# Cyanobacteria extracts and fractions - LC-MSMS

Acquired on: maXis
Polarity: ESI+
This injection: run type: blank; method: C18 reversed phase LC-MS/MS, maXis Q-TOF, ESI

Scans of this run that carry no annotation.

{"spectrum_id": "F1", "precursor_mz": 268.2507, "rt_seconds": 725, "mz": [83.0557, 86.0677, 100.0845, 102.1000, 114.0993, 132.9621, 156.1520, 184.1862, 186.2038, 224.2205, 226.2374, 229.0902], "intensity": [194, 69, 116, 64, 86, 118, 64, 96, 648, 73, 1000, 73]}

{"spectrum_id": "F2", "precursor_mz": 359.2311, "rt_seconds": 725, "mz": [90.9478, 158.9395, 219.1171, 226.9372, 357.1505, 357.1935, 357.2520, 359.2316], "intensity": [159, 83, 49, 69, 73, 271, 47, 1000]}

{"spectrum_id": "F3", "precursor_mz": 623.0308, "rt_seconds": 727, "mz": [289.9341, 290.9164, 329.9542, 331.9410, 351.9502, 353.9497, 373.9516, 391.9685, 393.9668, 395.9593, 413.9705, 415.9665, 455.9853, 457.9752, 475.9899, 477.9843, 540.0051, 541.0034, 558.0148, 559.0121, 621.4171, 623.0316], "intensity": [45, 44, 84, 61, 71, 70, 46, 46, 263, 41, 107, 100, 181, 61, 139, 267, 847, 87, 352, 42, 57, 1000]}

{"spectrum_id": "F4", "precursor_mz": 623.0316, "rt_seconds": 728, "mz": [269.9305, 289.9310, 309.9389, 329.9441, 331.9428, 351.9502, 353.9446, 393.9645, 413.9722, 415.9664, 416.9534, 455.9812, 457.9805, 475.9878, 477.9857, 478.9831, 540.0038, 541.0063, 558.0166, 559.0204, 621.4275, 623.0327], "intensity": [44, 42, 37, 41, 50, 96, 40, 143, 112, 124, 35, 187, 34, 140, 311, 50, 758, 58, 275, 48, 35, 1000]}

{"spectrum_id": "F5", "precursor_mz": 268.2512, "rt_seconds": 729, "mz": [69.0370, 186.2024, 226.2371, 227.2419, 228.2185, 268.2514], "intensity": [98, 662, 1000, 112, 80, 132]}

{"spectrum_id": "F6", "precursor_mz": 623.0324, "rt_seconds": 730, "mz": [289.9333, 331.9453, 351.9522, 353.9472, 373.9547, 393.9649, 413.9735, 415.9659, 455.9852, 457.9814, 475.9890, 477.9862, 478.9778, 540.0043, 541.0063, 558.0148, 623.0319], "intensity": [42, 98, 65, 52, 41, 153, 89, 91, 162, 43, 164, 259, 38, 849, 101, 228, 1000]}

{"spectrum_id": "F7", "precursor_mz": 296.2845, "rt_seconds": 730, "mz": [83.0568, 90.9485, 97.0741, 111.0547, 111.0910, 125.0491, 132.0682, 142.1354, 158.9416, 165.1380, 184.8692, 186.2003, 212.2225, 252.2682, 254.2711, 255.2729, 256.2837, 296.2842], "intensity": [107, 286, 205, 53, 64, 51, 46, 61, 166, 45, 307, 116, 54, 70, 1000, 268, 47, 356]}

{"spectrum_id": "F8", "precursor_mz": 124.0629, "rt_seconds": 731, "mz": [80.0265, 81.0248, 82.0221, 82.9071, 83.0302, 84.0136, 122.0647, 124.0629], "intensity": [62, 53, 67, 49, 246, 101, 47, 1000]}

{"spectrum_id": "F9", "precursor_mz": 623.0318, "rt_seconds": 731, "mz": [287.9373, 289.9317, 291.9277, 329.9464, 331.9422, 351.9500, 373.9544, 393.9637, 413.9709, 415.9687, 455.9848, 457.9786, 475.9911, 477.9849, 478.9855, 540.0035, 541.0049, 558.0148, 623.0322], "intensity": [38, 40, 44, 50, 75, 57, 39, 151, 120, 87, 115, 57, 110, 245, 48, 757, 87, 259, 1000]}

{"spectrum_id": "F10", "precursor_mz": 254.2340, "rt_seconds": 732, "mz": [67.0214, 69.0386, 72.0494, 81.0422, 83.0557, 86.0676, 97.0741, 114.1030, 123.0910, 135.0941, 137.1101, 142.1361, 156.1512, 174.0477, 184.8683, 210.2066, 212.2208, 213.2247, 214.0889, 252.2207, 254.2350], "intensity": [43, 63, 30, 31, 119, 27, 58, 30, 47, 29, 32, 31, 32, 23, 48, 32, 1000, 89, 30, 28, 207]}

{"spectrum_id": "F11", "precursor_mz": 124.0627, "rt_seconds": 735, "mz": [80.0205, 83.0314, 84.0337, 101.9224, 106.0369, 107.0344, 108.0364, 121.0663, 122.0725, 124.0625], "intensity": [35, 340, 36, 30, 70, 256, 38, 37, 117, 1000]}

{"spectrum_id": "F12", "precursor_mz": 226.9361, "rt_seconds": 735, "mz": [83.0562, 86.0687, 90.9478, 97.0754, 100.0836, 107.0343, 114.9317, 116.9452, 124.0631, 128.1212, 132.9469, 139.9620, 148.0654, 148.9409, 149.0638, 156.9561, 161.9481, 172.0646, 184.1879, 185.1892, 187.0918, 189.0972], "intensity": [82, 53, 155, 79, 54, 233, 58, 97, 357, 79, 59, 59, 451, 74, 93, 58, 71, 60, 1000, 100, 78, 102]}
